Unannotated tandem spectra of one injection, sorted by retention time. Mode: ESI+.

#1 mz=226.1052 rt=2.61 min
97.064 12
107.087 14
114.962 11
115.109 10
127.077 17
143.105 8
144.108 8
147.115 6
172.051 13
198.958 5
201.976 9
207.131 14
226.102 100

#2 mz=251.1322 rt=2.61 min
130.048 9
158.087 4
159.023 10
163.066 8
186.116 6
191.103 100
192.107 20
194.084 7
206.977 7
214.114 6
227.012 9
228.979 3
232.103 3
235.135 9
245.962 6
251.129 29

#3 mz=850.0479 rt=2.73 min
166.028 5
181.048 5
216.962 7
227.935 5
228.917 8
248.908 5
257.930 5
264.147 5
271.930 4
277.116 7
299.932 13
324.921 5
338.031 5
398.249 6
485.165 5
543.955 4
563.951 5
625.063 4
655.977 5
675.990 24
676.991 5
687.057 5
788.007 4
808.002 100
808.735 4
809.008 17
810.011 5
850.045 36

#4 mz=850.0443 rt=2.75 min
173.078 5
210.917 6
227.922 6
246.926 5
247.930 6
249.110 5
272.925 5
297.941 6
320.922 6
335.175 5
350.962 5
429.958 5
505.135 5
519.143 7
523.951 11
543.971 10
549.165 6
563.957 8
584.007 7
605.260 7
655.953 6
675.987 13
693.984 6
719.004 5
808.002 100
809.009 18
810.008 6
850.051 45

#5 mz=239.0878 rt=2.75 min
120.080 31
154.983 17
192.104 67
193.103 9
214.922 20
221.139 15
221.992 14
222.226 8
229.902 13
235.080 8
239.091 100

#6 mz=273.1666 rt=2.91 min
132.104 15
138.135 17
179.026 8
194.106 4
228.125 13
228.982 12
231.060 11
234.986 10
237.108 25
251.995 9
253.115 16
255.081 16
273.166 100

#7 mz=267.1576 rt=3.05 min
109.061 36
167.103 52
170.166 14
171.120 81
173.058 98
174.067 41
176.042 64
191.106 40
192.111 73
204.064 100
210.128 60
225.174 61
247.028 74
249.146 51
251.142 44
259.178 47
265.227 67

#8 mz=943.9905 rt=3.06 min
175.037 10
183.067 12
230.154 8
235.101 12
259.103 9
265.095 8
324.194 12
331.162 8
345.175 9
349.111 11
351.196 10
361.079 9
365.143 13
365.196 30
366.136 10
367.207 13
369.024 8
379.061 9
491.096 9
535.724 11
577.216 9
603.201 24
649.990 7
689.792 12
788.309 9
902.006 8
913.909 9
943.991 100

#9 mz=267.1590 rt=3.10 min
85.107 12
139.109 9
179.107 10
191.105 11
192.110 10
197.062 13
209.081 9
210.120 12
211.882 5
223.131 9
238.110 9
241.049 12
243.981 15
245.003 8
245.056 6
249.114 28
249.153 10
250.157 6
263.074 18
267.156 100

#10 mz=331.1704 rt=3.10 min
143.106 38
144.080 59
149.059 80
169.151 63
181.043 66
187.054 53
187.126 39
197.080 56
209.049 71
234.153 60
253.125 60
261.045 100
263.077 47
277.176 71
284.058 48
287.160 31
291.220 42
294.205 54
313.198 52
314.182 31
315.116 27
329.141 73

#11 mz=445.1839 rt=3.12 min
103.054 5
120.081 6
162.073 3
171.023 7
178.121 4
189.112 7
197.124 4
207.106 2
221.139 7
227.059 2
239.130 8
240.975 4
245.187 5
256.056 3
256.137 2
271.110 7
272.064 2
301.207 4
302.211 9
319.950 7
322.049 2
325.169 2
327.170 4
341.078 4
393.997 5
443.225 4
445.183 100

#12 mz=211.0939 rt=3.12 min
105.035 11
105.073 6
135.116 25
138.112 16
149.059 10
193.118 5
194.052 12
200.916 7
211.096 100

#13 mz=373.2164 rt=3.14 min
89.059 100
90.057 19
101.064 16
107.074 16
123.043 16
133.086 33
141.089 16
160.130 13
167.063 19
187.101 28
189.086 15
211.169 62
211.210 16
215.091 14
221.021 15
221.148 20
225.120 19
240.158 13
244.152 12
263.038 15
277.142 11
283.185 13
284.173 13
297.141 16
311.174 11
365.146 14
371.092 16
371.226 14

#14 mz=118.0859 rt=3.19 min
118.086 100

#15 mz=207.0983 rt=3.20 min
99.047 29
162.005 10
170.040 23
178.972 16
189.066 6
189.153 6
207.097 100

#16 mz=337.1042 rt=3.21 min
95.084 3
96.089 5
161.139 5
166.083 2
167.129 1
171.082 4
173.078 3
206.979 2
245.047 3
263.088 5
291.192 3
307.011 4
312.190 3
314.818 1
316.858 1
319.179 4
319.217 4
321.113 3
321.144 4
322.989 2
335.186 15
337.104 100

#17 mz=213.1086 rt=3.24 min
131.089 23
150.061 13
213.112 100

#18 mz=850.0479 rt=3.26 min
157.099 4
168.108 4
173.993 4
176.150 6
181.046 5
186.132 4
187.142 5
196.067 5
229.909 4
270.946 7
271.929 6
319.920 5
391.934 7
397.145 5
451.977 5
461.004 5
480.017 4
491.202 5
549.153 7
563.973 8
641.973 4
656.995 5
675.965 5
679.475 5
808.003 100
808.992 19
847.447 7
850.048 33

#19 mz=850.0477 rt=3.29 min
188.045 3
193.096 3
212.918 3
221.116 3
227.175 3
230.229 3
233.981 3
241.951 3
245.070 4
245.930 8
249.920 6
253.154 6
279.064 5
311.055 4
319.929 7
503.922 3
520.267 4
543.959 9
563.953 9
639.215 5
675.976 13
677.008 3
696.012 4
788.986 4
808.000 100
809.002 25
848.427 3
850.056 27

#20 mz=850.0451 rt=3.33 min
186.095 4
193.995 4
208.080 4
232.927 4
248.912 4
249.114 4
319.928 6
328.958 4
329.988 4
335.173 3
339.937 8
360.972 4
373.178 5
411.961 3
451.947 4
471.965 4
523.948 4
543.955 7
562.202 4
563.958 6
583.962 4
597.010 4
655.964 6
675.982 12
789.983 5
808.002 100
809.001 18
850.042 23

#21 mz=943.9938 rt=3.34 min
133.084 5
151.080 10
209.079 4
213.087 9
302.988 6
322.186 8
325.093 8
337.795 6
341.941 5
378.066 3
395.139 8
404.176 5
409.085 5
433.170 9
446.809 2
482.143 5
493.901 4
499.242 3
501.288 5
585.970 7
587.216 5
595.012 12
597.557 8
633.985 5
648.054 6
686.335 6
941.416 6
943.990 100

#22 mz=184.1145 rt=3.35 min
97.966 37
110.106 21
131.974 46
143.069 28
159.967 32
161.096 17
162.129 6
170.048 18
179.108 18
181.123 14
184.114 100

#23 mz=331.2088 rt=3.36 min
98.058 19
125.132 15
149.056 40
152.078 24
163.073 17
167.036 21
167.103 29
169.096 16
170.065 17
189.097 30
195.078 12
211.129 16
223.030 21
228.116 30
235.096 22
250.082 12
257.083 13
270.194 14
275.167 19
277.182 14
285.062 15
287.133 26
297.190 14
309.166 21
311.190 12
313.135 15
323.081 15
331.212 100

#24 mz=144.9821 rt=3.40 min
103.956 15
121.966 100
122.965 5
131.967 12
144.981 98

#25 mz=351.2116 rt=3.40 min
164.107 6
217.123 7
223.167 4
235.095 6
239.110 6
251.120 4
255.128 6
259.121 5
263.156 8
269.173 7
273.146 4
277.113 5
284.065 7
288.083 8
289.051 6
291.222 3
293.124 11
323.167 8
332.211 7
333.171 4
333.220 5
334.054 4
346.286 3
347.180 6
349.151 16
349.206 11
349.250 6
351.213 100

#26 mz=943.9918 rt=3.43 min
191.105 5
204.094 7
209.114 6
229.117 7
267.121 8
285.107 6
305.187 4
331.119 4
360.213 5
365.179 5
373.016 9
380.884 6
388.082 4
413.103 5
446.129 4
449.195 4
458.222 9
459.132 6
465.210 5
473.258 5
583.040 6
765.321 4
791.034 6
837.303 4
853.263 5
882.474 8
928.489 8
944.000 100

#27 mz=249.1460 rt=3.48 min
79.053 21
173.066 9
249.144 100

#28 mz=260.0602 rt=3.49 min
92.027 30
169.040 100
170.043 9
171.039 16
260.060 28

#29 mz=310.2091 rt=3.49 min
125.092 15
185.095 13
189.127 12
220.887 14
230.173 5
236.094 11
246.163 10
250.175 100
251.187 18
267.117 15
271.268 10
273.203 8
274.154 12
288.174 21
293.142 6
293.202 6
294.119 10
304.181 8
310.209 13

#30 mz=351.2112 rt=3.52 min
124.089 46
143.108 59
192.114 68
265.139 38
279.221 27
293.182 32
295.096 38
316.075 36
328.147 19
333.176 35
335.216 29
349.170 34
349.202 100
349.256 38

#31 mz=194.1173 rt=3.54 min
109.958 11
138.067 13
149.133 17
167.147 21
169.971 26
171.960 29
175.152 24
176.091 5
177.116 16
194.115 100

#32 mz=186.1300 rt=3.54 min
143.920 12
154.991 37
163.113 100
163.924 4
163.991 14
170.062 23
181.127 42

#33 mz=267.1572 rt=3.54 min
110.071 14
125.058 12
149.092 10
155.146 13
191.109 14
208.107 9
249.145 9
265.077 7
265.257 11
267.156 100

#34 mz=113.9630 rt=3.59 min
103.507 100

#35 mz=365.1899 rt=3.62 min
99.043 35
115.036 29
125.053 28
145.099 31
161.996 24
168.073 24
184.069 23
195.008 24
201.092 33
214.033 23
215.048 22
235.004 51
237.075 31
249.111 47
251.129 36
281.046 50
293.173 24
309.167 39
316.074 22
317.200 21
322.201 31
335.138 30
341.175 20
347.112 26
361.175 29
361.242 26
363.218 71
365.185 100

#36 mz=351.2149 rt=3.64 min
157.073 19
180.026 7
207.085 5
208.104 5
221.109 10
223.177 11
225.021 7
233.075 11
235.935 7
266.038 13
271.126 9
289.151 8
291.262 6
299.179 11
300.050 7
307.187 10
317.196 10
319.156 7
333.209 10
335.101 16
335.194 11
349.193 38
349.273 7
351.212 100

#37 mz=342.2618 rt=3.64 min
95.084 14
107.083 12
127.113 15
128.990 13
133.101 20
162.105 6
183.094 14
227.124 19
233.193 12
237.114 23
241.064 12
282.134 16
289.187 14
325.192 15
326.245 12
342.263 100

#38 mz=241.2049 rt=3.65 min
123.122 44
139.110 24
140.150 100
147.115 18
149.146 6
193.091 23
199.067 20
201.186 21
203.121 19
204.143 20
205.089 28
215.060 20
223.169 61
223.204 22
224.099 22
241.208 86

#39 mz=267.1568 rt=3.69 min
123.041 22
142.019 7
149.131 24
157.124 23
181.085 24
187.111 5
188.151 21
207.160 26
226.006 17
245.119 27
267.154 100

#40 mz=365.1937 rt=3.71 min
129.053 34
150.067 24
167.067 28
201.104 19
201.128 31
202.118 26
207.105 13
215.107 24
221.081 15
237.983 13
261.104 25
279.128 21
305.189 25
309.152 18
318.854 19
320.159 19
320.189 24
328.176 15
340.219 24
342.176 34
347.177 11
348.176 35
349.195 15
356.259 22
357.272 5
365.191 100

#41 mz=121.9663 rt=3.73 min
121.100 15
121.965 100
122.097 16

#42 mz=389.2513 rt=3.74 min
147.068 12
161.090 15
167.064 11
167.098 8
181.049 21
227.120 10
241.180 15
243.063 11
249.144 11
259.186 9
274.069 12
289.865 12
291.198 14
309.208 9
312.831 12
327.109 7
332.098 9
341.131 9
359.163 12
362.169 5
371.320 16
371.459 7
375.136 9
387.187 19
387.235 19
389.247 100

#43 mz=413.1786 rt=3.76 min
103.074 2
136.077 6
184.075 9
194.113 12
195.097 6
235.076 4
239.136 11
275.134 5
294.156 8
300.168 11
313.201 5
327.303 7
353.179 9
354.271 7
357.241 9
372.240 7
373.097 9
375.145 4
377.276 8
387.199 6
393.830 3
397.245 10
398.186 7
411.235 4
413.178 100

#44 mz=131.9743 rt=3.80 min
121.966 100

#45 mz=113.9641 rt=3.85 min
114.057 100

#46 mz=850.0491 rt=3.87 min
167.086 4
207.066 6
220.966 3
246.918 4
247.927 6
248.923 8
250.916 3
271.173 4
321.936 5
327.983 5
359.956 4
389.698 6
431.953 7
436.263 4
460.975 4
469.958 4
471.265 4
523.953 3
536.345 3
655.978 3
675.995 8
676.981 4
724.408 4
790.350 3
808.002 100
809.009 12
809.998 3
850.046 25

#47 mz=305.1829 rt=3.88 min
137.055 25
138.065 19
151.071 23
154.941 20
183.098 27
238.114 39
245.146 100
246.156 55
251.130 17
256.171 16
282.029 15
283.028 23
287.040 15
303.228 13
305.180 93

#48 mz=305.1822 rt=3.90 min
98.065 12
99.082 18
107.070 15
137.059 10
138.069 15
151.095 14
161.079 6
178.945 14
196.958 13
233.021 17
245.150 100
246.151 52
259.067 16
265.133 3
267.175 19
283.032 17
288.194 13

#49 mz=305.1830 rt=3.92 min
123.118 4
137.064 19
176.146 10
212.118 12
243.094 11
245.150 100
246.160 32
253.152 4
263.080 11
265.106 13
271.152 10
282.873 9
303.055 7
303.156 9

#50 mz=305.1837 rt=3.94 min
224.053 8
227.124 15
229.137 15
232.143 12
241.083 12
245.155 100
246.156 27
265.220 20
266.086 10
286.252 16
289.162 14
305.185 19

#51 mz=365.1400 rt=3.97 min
115.078 41
143.107 50
149.126 46
165.004 59
231.175 29
242.212 31
243.224 59
263.118 56
277.125 23
290.137 25
303.024 8
306.191 96
307.123 33
314.975 17
316.168 12
322.927 30
328.165 45
333.124 24
346.248 23
347.224 36
348.208 25
359.182 31
363.110 31
363.178 100
363.240 45

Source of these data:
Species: Homo sapiens
Instrument: maXis
Preparation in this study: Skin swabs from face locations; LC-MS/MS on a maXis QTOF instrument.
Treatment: Colgate facial cleanser
Material: facial skin swab
Time: day 14, 84 hours after use
Data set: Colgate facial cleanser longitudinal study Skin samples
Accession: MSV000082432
